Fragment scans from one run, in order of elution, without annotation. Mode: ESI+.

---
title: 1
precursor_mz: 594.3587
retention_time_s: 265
peak_mz: [177.112,133.086,221.139,155.098,265.166,102.067,243.151,199.126,146.093,178.118,124.081,343.161,190.118,164.105,283.176,287.179,353.216,175.094,309.191,569.300,591.305,310.190]
I: [100,68,49,39,34,33,28,24,20,19,14,14,13,11,11,11,11,10,10,9,9,9]

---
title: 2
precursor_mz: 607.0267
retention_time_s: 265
peak_mz: [177.112,133.086,221.139,199.125,265.165,155.099,146.092,243.149,102.067,124.082,164.103,178.116,353.220,190.118,222.143,309.190,252.170,397.245,244.155,273.169,142.089,441.269]
I: [100,83,61,54,51,34,33,32,27,19,18,17,14,14,14,13,13,12,12,12,11,11]

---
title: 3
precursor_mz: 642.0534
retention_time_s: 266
peak_mz: [133.087,177.113,221.138,199.126,144.076,188.100,155.100,243.151,265.164,393.206,124.080,397.240,146.094,131.068,161.120,301.840,300.195,102.067,166.090,302.149,309.186,276.158]
I: [100,68,50,39,25,23,22,21,20,18,17,15,13,12,12,12,12,11,11,11,10,10]

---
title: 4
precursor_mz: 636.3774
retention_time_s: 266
peak_mz: [133.086,177.112,221.138,243.152,102.068,265.164,199.124,124.080,155.099,254.140,212.135,178.117,134.090,146.092,331.709,222.140,287.174,188.103,301.158,168.105,186.115,221.168]
I: [100,98,95,62,58,56,46,42,29,21,19,18,15,12,12,11,11,11,11,11,11,11]

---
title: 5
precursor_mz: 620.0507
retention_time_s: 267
peak_mz: [540.005,177.111,221.138,133.086,243.154,199.125,413.978,457.992,141.035,157.099,134.087,313.158,591.317,124.079,541.009,265.164,102.066,373.181,589.303,289.943,188.098,155.099]
I: [100,97,63,57,52,43,35,34,32,31,31,29,29,27,27,26,24,23,23,23,22,22]

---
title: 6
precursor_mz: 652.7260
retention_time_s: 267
peak_mz: [133.086,177.112,221.138,155.100,146.092,265.167,102.067,199.125,243.148,124.081,219.122,175.096,117.091,439.258,168.108,353.206,178.115,190.119,295.687,309.194,254.139,244.157]
I: [100,57,41,36,35,31,26,25,24,24,15,12,9,8,8,8,8,7,7,7,7,7]

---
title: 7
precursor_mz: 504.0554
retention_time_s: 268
peak_mz: [177.112,133.087,221.138,155.100,502.360,199.126,102.069,243.153,124.082,146.094,166.088,168.108,175.095,188.104,210.118,190.121,371.231,448.336,219.123,466.352,215.132,265.165]
I: [100,76,47,41,41,41,34,29,25,23,22,18,18,15,15,15,12,12,12,11,11,10]

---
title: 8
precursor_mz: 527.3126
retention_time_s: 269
peak_mz: [133.086,177.112,221.138,199.126,155.098,102.068,146.093,124.081,265.166,168.108,232.132,243.154,254.141,210.116,178.115,175.096,190.119,131.069,188.104,298.165,397.239,287.175]
I: [100,89,64,50,38,35,30,28,27,23,22,22,19,15,14,14,13,12,10,9,9,9]

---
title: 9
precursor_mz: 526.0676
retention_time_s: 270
peak_mz: [133.086,177.112,221.138,155.098,102.068,199.125,265.164,146.094,124.080,243.152,144.077,175.096,212.133,232.130,168.108,190.120,254.143,166.093,134.088,208.139,188.102,412.282]
I: [100,79,72,37,37,33,28,22,21,19,17,14,14,14,12,12,11,10,10,10,9,9]

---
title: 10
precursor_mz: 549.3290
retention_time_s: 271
peak_mz: [177.113,133.086,221.138,199.126,155.099,265.165,102.068,243.150,168.107,146.093,124.081,175.099,232.129,210.119,254.141,327.194,188.103,178.116,219.125,547.351,298.169,549.330]
I: [100,86,61,34,33,33,31,30,26,24,24,18,15,15,13,12,10,10,9,9,9,8]

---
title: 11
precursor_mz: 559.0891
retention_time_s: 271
peak_mz: [177.113,133.086,221.139,155.099,199.126,265.165,146.094,124.081,102.068,243.152,168.109,175.097,254.141,188.105,178.117,131.070,144.077,309.191,353.217,190.119,134.090,287.178]
I: [100,93,51,47,41,38,38,36,34,22,19,16,15,15,13,13,13,13,10,10,10,9]

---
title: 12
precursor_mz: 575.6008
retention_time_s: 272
peak_mz: [133.086,177.112,221.139,199.125,243.152,124.081,155.099,146.094,102.067,175.095,188.102,168.108,190.120,265.166,144.077,210.115,309.191,166.089,283.175,113.060,232.129,287.174]
I: [100,99,64,49,40,34,30,30,27,18,18,16,15,14,13,13,12,12,10,9,9,8]

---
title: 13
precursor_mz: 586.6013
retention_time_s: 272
peak_mz: [177.112,133.086,221.139,199.124,155.099,254.142,146.093,166.089,243.152,265.165,124.081,102.068,188.102,168.107,309.192,210.116,144.077,131.071,331.183,343.164,134.089,298.169]
I: [100,91,80,34,31,24,22,22,21,20,20,19,19,19,18,15,14,11,10,10,10,10]

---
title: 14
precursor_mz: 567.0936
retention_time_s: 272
peak_mz: [133.086,177.113,221.139,199.127,155.100,124.082,146.093,168.107,102.067,243.151,232.131,265.164,166.089,111.071,190.118,254.140,371.226,144.076,310.195,131.071,212.136,296.191]
I: [100,80,62,36,33,27,25,23,20,15,14,14,12,11,10,10,10,10,10,8,8,8]

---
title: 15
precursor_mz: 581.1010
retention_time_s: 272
peak_mz: [133.086,177.112,221.139,124.080,199.125,146.093,155.099,265.164,102.067,243.153,168.106,210.117,287.177,397.244,415.255,276.154,175.095,166.091,178.114,300.191,111.075,254.143]
I: [100,86,77,39,36,28,27,26,24,24,16,14,11,11,10,9,8,8,8,8,7,7]

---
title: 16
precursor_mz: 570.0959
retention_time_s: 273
peak_mz: [177.112,133.086,221.139,146.096,155.100,124.082,265.164,102.067,199.124,166.090,309.190,168.107,188.104,243.154,178.115,329.878,353.210,287.180,190.119,212.139,254.141,144.078]
I: [100,94,71,36,34,30,21,20,19,18,18,17,16,15,12,11,11,10,10,10,10,10]

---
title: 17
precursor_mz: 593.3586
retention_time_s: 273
peak_mz: [133.086,177.112,221.138,102.067,155.100,146.095,124.081,199.127,243.153,265.164,166.089,210.115,232.128,309.189,164.104,144.076,252.166,295.696,178.119,235.811,300.191,134.089]
I: [100,65,63,28,25,25,25,25,22,16,15,14,13,12,10,10,10,10,10,9,9,9]

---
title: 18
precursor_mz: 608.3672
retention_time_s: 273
peak_mz: [133.086,177.113,221.139,199.125,124.081,102.067,146.094,243.151,265.164,155.098,144.078,210.115,190.121,309.191,168.107,188.104,353.217,254.146,232.129,166.091,175.096,295.690]
I: [100,84,48,31,30,29,28,26,23,21,18,16,15,14,13,12,11,10,10,10,9,9]

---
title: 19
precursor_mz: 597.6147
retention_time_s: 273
peak_mz: [177.112,133.086,243.151,221.139,199.126,155.100,265.164,146.094,102.067,124.081,190.123,166.089,309.192,168.107,111.074,283.174,117.090,353.218,254.144,212.132,239.152,393.205]
I: [100,87,46,44,38,30,25,22,18,16,16,15,12,11,10,10,9,9,8,8,7,7]

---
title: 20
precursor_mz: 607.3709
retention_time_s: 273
peak_mz: [177.113,133.086,221.139,155.099,243.151,199.127,265.166,146.094,124.081,102.067,188.103,309.192,168.108,222.141,134.090,166.090,190.119,219.124,144.077,210.118,276.157,232.132]
I: [100,99,56,39,39,39,32,32,28,28,22,19,18,17,16,16,13,12,11,11,11,10]

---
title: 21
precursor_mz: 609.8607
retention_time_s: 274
peak_mz: [133.086,177.113,221.139,199.126,243.151,155.100,265.163,102.068,124.081,146.094,309.193,166.090,144.077,168.107,175.098,131.070,276.154,188.105,287.174,397.245,353.217,285.852]
I: [100,100,49,38,36,34,32,29,26,24,18,14,13,12,11,10,9,9,9,9,8,8]

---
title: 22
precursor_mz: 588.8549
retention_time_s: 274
peak_mz: [177.112,133.086,221.139,199.127,155.099,146.095,243.152,343.166,102.069,124.079,265.167,175.097,254.141,117.092,210.115,178.117,190.120,131.070,586.344,168.106,309.190,212.135]
I: [100,88,55,41,32,24,24,22,20,18,16,15,12,12,11,11,11,10,9,9,8,7]

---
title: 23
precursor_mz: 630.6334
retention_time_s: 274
peak_mz: [133.086,177.112,221.138,199.125,265.166,124.081,102.067,155.100,243.153,188.103,146.094,254.143,144.077,117.091,232.130,131.071,178.115,168.108,309.190,190.119,175.095,210.116]
I: [100,95,49,46,33,31,31,28,27,21,18,17,15,13,12,11,11,11,11,10,9,9]

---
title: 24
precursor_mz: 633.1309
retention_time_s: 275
peak_mz: [133.086,177.112,221.138,199.126,265.165,155.099,146.093,124.081,102.067,168.107,309.192,243.152,287.179,166.090,353.215,175.097,178.115,232.130,298.168,212.134,117.091,190.120]
I: [100,75,65,49,36,25,24,22,21,21,19,19,14,13,10,9,9,9,8,8,8,8]

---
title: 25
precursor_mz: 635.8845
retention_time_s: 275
peak_mz: [177.113,133.087,221.139,199.126,243.151,124.081,102.066,265.165,146.093,155.099,190.119,168.106,309.193,131.069,353.218,113.061,315.194,222.141,285.841,134.090,212.131,287.176]
I: [100,91,74,56,38,33,28,28,26,20,16,15,14,12,12,11,11,10,10,10,9,8]

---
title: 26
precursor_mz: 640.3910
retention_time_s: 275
peak_mz: [133.087,177.112,221.138,243.153,102.067,265.163,199.126,124.081,155.099,309.191,146.096,212.135,166.089,168.105,287.178,285.849,232.128,254.140,144.079,159.102,175.096,397.243]
I: [100,75,64,32,26,21,21,19,18,16,16,12,12,11,10,10,10,9,9,9,9,8]

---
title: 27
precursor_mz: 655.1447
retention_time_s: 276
peak_mz: [133.086,177.112,221.138,265.164,102.067,243.152,124.081,199.126,146.095,212.134,155.099,309.192,175.097,117.091,144.075,166.090,134.091,287.178,188.102,279.841,168.106,210.115]
I: [100,91,49,38,36,33,25,25,23,21,20,13,13,13,12,11,10,10,9,9,8,7]

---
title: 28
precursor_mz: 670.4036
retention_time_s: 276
peak_mz: [133.086,177.112,221.139,124.081,199.125,243.152,102.068,155.099,166.090,265.163,146.093,175.098,276.150,168.108,254.140,117.091,144.078,331.199,344.216,190.122,309.189,301.845]
I: [100,65,50,43,29,26,26,24,23,22,18,15,14,12,12,12,11,10,9,9,9,8]

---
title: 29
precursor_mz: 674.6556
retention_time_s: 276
peak_mz: [133.086,177.112,221.137,243.151,265.165,124.081,155.099,199.126,102.068,146.094,168.106,309.191,144.079,166.091,210.115,353.219,159.101,178.118,232.128,287.174,230.150,276.157]
I: [100,82,54,44,30,29,28,28,27,25,22,19,17,14,14,12,12,12,12,11,10,10]

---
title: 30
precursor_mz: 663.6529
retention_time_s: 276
peak_mz: [133.086,221.139,177.112,102.067,146.093,124.080,199.125,265.164,243.150,309.191,155.101,168.107,142.090,219.122,144.078,188.100,210.117,131.070,287.179,134.088,190.118,232.129]
I: [100,92,88,44,40,29,24,24,22,20,18,16,15,13,13,12,11,11,11,11,11,11]

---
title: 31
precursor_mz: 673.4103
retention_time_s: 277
peak_mz: [177.112,133.086,221.139,124.082,243.152,102.067,265.166,199.124,146.093,131.070,117.091,190.118,168.108,441.269,155.100,276.153,144.078,309.192,134.089,254.141,353.218,397.245]
I: [100,74,48,35,31,30,27,25,24,17,14,13,13,13,13,12,10,10,10,9,9,9]

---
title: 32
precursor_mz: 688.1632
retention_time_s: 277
peak_mz: [133.086,177.112,221.139,243.153,102.069,199.125,124.082,265.165,144.075,117.090,155.100,146.095,168.106,134.088,190.121,309.191,353.216,178.118,166.090,188.103,276.157,175.095]
I: [100,93,61,41,33,31,27,27,23,22,22,21,20,17,15,13,12,12,12,12,10,10]

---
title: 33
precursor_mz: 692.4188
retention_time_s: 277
peak_mz: [133.086,177.112,221.137,102.067,265.166,124.082,146.092,243.150,188.103,329.875,144.077,155.099,199.124,117.089,166.092,309.192,190.118,131.069,168.107,283.173,210.119,353.218]
I: [100,44,42,34,26,24,22,18,16,16,14,13,13,13,11,11,11,10,10,10,9,9]

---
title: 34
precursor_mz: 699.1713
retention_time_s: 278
peak_mz: [177.112,133.086,221.139,199.126,243.150,265.166,102.067,124.080,155.100,190.122,146.094,168.108,256.158,131.072,309.192,117.091,287.177,161.117,212.129,166.090,134.091,188.102]
I: [100,88,60,49,39,35,34,30,21,20,20,16,16,15,15,14,14,13,13,13,12,12]

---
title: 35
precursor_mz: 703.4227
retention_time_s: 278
peak_mz: [133.086,177.112,221.138,124.081,265.165,102.067,155.099,243.152,168.107,300.199,166.090,146.093,199.126,175.095,131.073,309.193,212.131,190.123,353.216,287.176,262.133,397.246]
I: [100,85,54,44,42,39,36,26,21,20,19,18,17,16,16,16,16,15,15,15,13,13]

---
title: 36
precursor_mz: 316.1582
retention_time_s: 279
peak_mz: [314.233,316.156,255.160,256.136,212.203,257.138,169.109,179.142,270.159,229.130,158.028,157.053]
I: [100,39,24,15,14,8,7,7,7,7,6,5]

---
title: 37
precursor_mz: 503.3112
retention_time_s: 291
peak_mz: [133.088,177.113,124.082,155.101,146.096,102.068,221.140,199.128,243.159,265.163,168.110,190.122,131.069,166.096,208.128,210.118,262.125,459.285,134.091,283.176,254.145,144.080]
I: [100,75,41,36,34,28,26,23,16,15,15,13,10,10,8,8,8,8,7,7,7,7]

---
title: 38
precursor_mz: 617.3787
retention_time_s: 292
peak_mz: [177.114,133.088,221.141,124.082,146.095,155.101,265.167,199.127,102.068,168.109,243.154,190.121,309.194,212.134,175.098,287.179,144.078,219.125,371.233,117.093,178.117,397.246]
I: [100,91,67,47,44,35,34,34,34,31,27,20,13,10,9,9,9,8,7,7,7,6]

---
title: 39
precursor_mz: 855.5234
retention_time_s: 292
peak_mz: [133.088,177.114,221.141,146.095,124.082,102.068,265.167,144.078,379.299,117.093,243.153,190.122,175.098,199.127,397.245,178.118,168.108,155.101,113.061,166.090,309.193,361.287]
I: [100,74,47,30,27,24,22,21,21,19,19,19,18,17,17,15,15,15,13,12,12,12]

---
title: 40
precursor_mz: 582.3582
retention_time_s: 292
peak_mz: [133.088,177.114,221.141,124.082,102.068,199.127,146.096,155.101,168.108,243.153,265.168,190.122,309.194,178.117,212.134,232.133,188.104,210.118,144.078,117.092,415.257,219.125]
I: [100,96,53,45,40,36,36,35,28,24,21,18,12,10,9,8,8,7,7,6,6,6]

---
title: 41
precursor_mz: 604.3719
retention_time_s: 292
peak_mz: [133.087,177.115,221.141,146.095,102.069,124.082,265.167,199.128,243.154,168.108,155.100,190.122,309.194,212.135,144.078,254.143,178.118,175.097,287.180,131.070,219.126,166.090]
I: [100,92,63,40,34,33,32,30,29,29,28,14,13,10,9,9,9,9,7,7,7,7]

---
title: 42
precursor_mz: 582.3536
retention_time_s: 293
peak_mz: [133.086,177.113,221.139,146.093,102.067,124.080,155.100,243.152,199.126,265.165,168.108,190.119,166.090,188.103,309.193,144.077,232.127,254.142,235.811,212.133,327.200,178.116]
I: [100,85,53,50,47,33,27,26,22,21,20,18,16,13,11,11,11,9,8,8,8,7]

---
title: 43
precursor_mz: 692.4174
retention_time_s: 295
peak_mz: [133.085,177.113,221.138,102.067,124.080,199.126,146.093,243.151,265.165,168.107,155.097,309.188,287.178,117.091,257.819,175.098,212.133,371.226,210.117,397.245,190.122,353.240]
I: [100,83,52,50,44,39,34,34,33,33,27,23,21,20,18,18,16,15,15,15,15,14]

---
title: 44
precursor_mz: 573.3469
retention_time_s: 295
peak_mz: [177.111,133.087,221.139,168.108,155.099,102.068,199.127,146.094,124.080,166.089,309.190,243.149,190.121,265.163,144.077,353.219,276.157,232.128,188.102,168.035,157.086,298.165]
I: [100,90,63,35,35,34,30,28,27,22,22,21,20,20,15,13,13,11,11,11,10,10]

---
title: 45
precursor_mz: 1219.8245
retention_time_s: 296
peak_mz: [389.269,353.249,813.551,371.259,814.554,407.281,354.251,390.272,335.236,372.262,815.557,336.245,391.277,408.281,271.168,245.154,409.286,373.270,317.228]
I: [100,68,66,41,38,34,25,24,14,11,11,6,6,6,6,5,4,3,3]

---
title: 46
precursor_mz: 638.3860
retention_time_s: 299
peak_mz: [133.086,177.112,221.138,146.093,124.081,102.068,168.107,199.125,265.165,155.099,243.152,190.120,193.048,287.172,309.192,144.078,210.118,117.092,164.104,149.023,232.127,157.047]
I: [100,83,59,57,55,55,46,33,33,29,28,20,16,15,13,13,13,12,11,10,10,10]

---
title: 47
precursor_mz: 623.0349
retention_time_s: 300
peak_mz: [177.112,133.086,146.093,124.081,221.138,265.165,199.126,155.100,623.032,168.107,190.121,243.150,157.051,540.008,212.134,102.069,254.144,271.169,232.128,229.810,287.181,309.189]
I: [100,58,50,45,38,30,29,25,23,22,22,21,14,13,13,12,12,11,11,11,11,11]

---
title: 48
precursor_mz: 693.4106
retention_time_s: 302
peak_mz: [133.086,177.113,146.094,124.081,265.164,102.068,168.107,157.049,155.098,201.076,309.191,188.104,199.131,221.140,266.168,243.152,166.090,415.256,193.051,134.089,111.073,161.117]
I: [100,72,58,41,34,32,31,27,24,23,21,21,21,18,16,15,13,13,12,12,12,12]

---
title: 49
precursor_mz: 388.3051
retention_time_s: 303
peak_mz: [388.305,386.167,386.313,355.256,371.256,311.226,191.181,237.137,173.129,335.252,288.158,293.106,144.101,145.102]
I: [100,50,17,12,12,8,6,6,6,6,6,5,5,5]

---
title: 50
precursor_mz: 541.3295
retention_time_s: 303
peak_mz: [162.113,177.111,163.114,541.331,146.093,355.265,243.158,155.096,124.081,188.104,221.144,144.079,227.176,385.307,483.217,145.100,339.188,353.218,403.325,109.105,381.183,393.206]
I: [100,32,14,14,12,11,9,9,9,8,8,7,7,7,6,6,6,6,6,5,5,5]

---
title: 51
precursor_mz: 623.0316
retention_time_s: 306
peak_mz: [623.032,177.110,540.006,221.137,146.095,133.085,102.069,558.013,393.971,475.997,415.968,124.081,168.107,199.129,289.942,246.919,353.224,477.993,455.989,190.119,157.051,287.176]
I: [100,50,38,26,24,20,20,19,19,17,16,14,14,12,12,12,11,10,9,8,8,8]

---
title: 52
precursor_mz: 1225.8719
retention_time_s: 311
peak_mz: [373.278,355.266,817.586,818.589,374.279,356.268,819.591,391.285,375.281,820.594,357.271,337.253,799.573]
I: [100,96,79,69,55,37,20,10,7,4,4,4,4]

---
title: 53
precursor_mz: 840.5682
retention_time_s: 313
peak_mz: [431.278,432.281,840.567,433.283,429.261,449.288,356.267]
I: [100,27,9,5,4,3,3]

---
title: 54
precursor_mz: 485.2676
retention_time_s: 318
peak_mz: [162.113,485.266,426.195,163.117,103.037,278.156]
I: [100,27,14,6,4,3]

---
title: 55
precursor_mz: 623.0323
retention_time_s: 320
peak_mz: [623.031,540.006,621.419,291.941,177.112,290.928,477.995,393.975,415.967,558.014,475.989,133.089,416.959,199.125,353.947,166.092,391.983,621.517,204.977,413.972,455.987,467.209]
I: [100,71,54,41,41,35,34,33,31,28,27,24,24,22,22,21,21,21,20,20,19,18]

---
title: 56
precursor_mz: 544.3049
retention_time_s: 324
peak_mz: [162.113,485.226,163.117,544.307,341.189,164.117,103.042,506.326,142.940,162.017]
I: [100,11,10,9,6,5,4,4,4,3]

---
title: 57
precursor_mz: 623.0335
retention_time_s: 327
peak_mz: [623.031,540.008,621.411,455.995,331.952,393.972,221.141,475.997,606.384,558.021,177.114,133.083,477.985,124.082,349.968,290.928,415.972,351.960,541.012,243.939,413.978,457.978]
I: [100,42,39,38,31,30,28,25,24,21,21,20,20,19,19,19,18,18,18,15,15,15]

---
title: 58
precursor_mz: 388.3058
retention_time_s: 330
peak_mz: [331.190,369.285,183.064,183.115,119.083,261.183,133.064,386.283,159.116,201.164,337.245,131.088,370.285,147.116,147.074,107.086,157.100,175.112]
I: [100,66,43,43,39,34,33,32,27,27,26,25,25,23,22,22,21,21]

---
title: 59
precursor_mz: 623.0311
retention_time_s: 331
peak_mz: [623.036,540.002,558.012,333.944,373.958,477.989,475.990,455.985,309.954,393.970,268.926,331.952,221.139,541.017,291.937,155.102,267.950,415.971,254.918]
I: [100,77,44,36,36,36,33,33,31,27,25,24,19,19,18,16,15,15,14]

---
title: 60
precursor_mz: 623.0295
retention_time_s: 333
peak_mz: [540.002,623.027,393.971,475.991,339.250,455.986,311.948,415.970,477.988,133.086,204.975,413.976,558.016,353.949,601.326,340.248,541.002,352.945,335.258,329.960,351.962,155.101]
I: [100,94,63,45,35,32,29,29,29,27,26,25,25,25,25,24,24,23,21,21,18,17]

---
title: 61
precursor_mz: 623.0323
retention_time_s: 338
peak_mz: [623.030,393.968,540.007,475.996,415.972,186.971,413.979,289.941,558.017,133.085,311.944,331.958,540.995,414.977,477.988,188.958,265.161,608.403,287.953,455.990,391.971,277.089]
I: [100,70,33,29,21,20,20,20,19,19,19,18,17,17,17,16,16,16,16,14,13,12]

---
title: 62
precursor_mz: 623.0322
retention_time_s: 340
peak_mz: [623.027,540.003,477.994,284.293,608.399,475.997,291.941,455.989,289.943,146.093,274.937,177.111,413.972,415.975,410.313,269.940,585.327,558.014,188.099,393.973,265.175,133.092]
I: [100,50,41,28,27,27,26,25,25,24,22,20,20,20,20,19,19,17,17,17,16,15]

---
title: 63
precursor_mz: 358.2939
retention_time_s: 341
peak_mz: [358.294,299.223]
I: [100,19]

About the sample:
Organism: Homo sapiens
Instrument: maXis
Study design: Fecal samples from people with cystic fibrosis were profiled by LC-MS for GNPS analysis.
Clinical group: cystic fibrosis
Material: feces
Title: CF Fecal study
Tags: cystic fibrosis, fecal
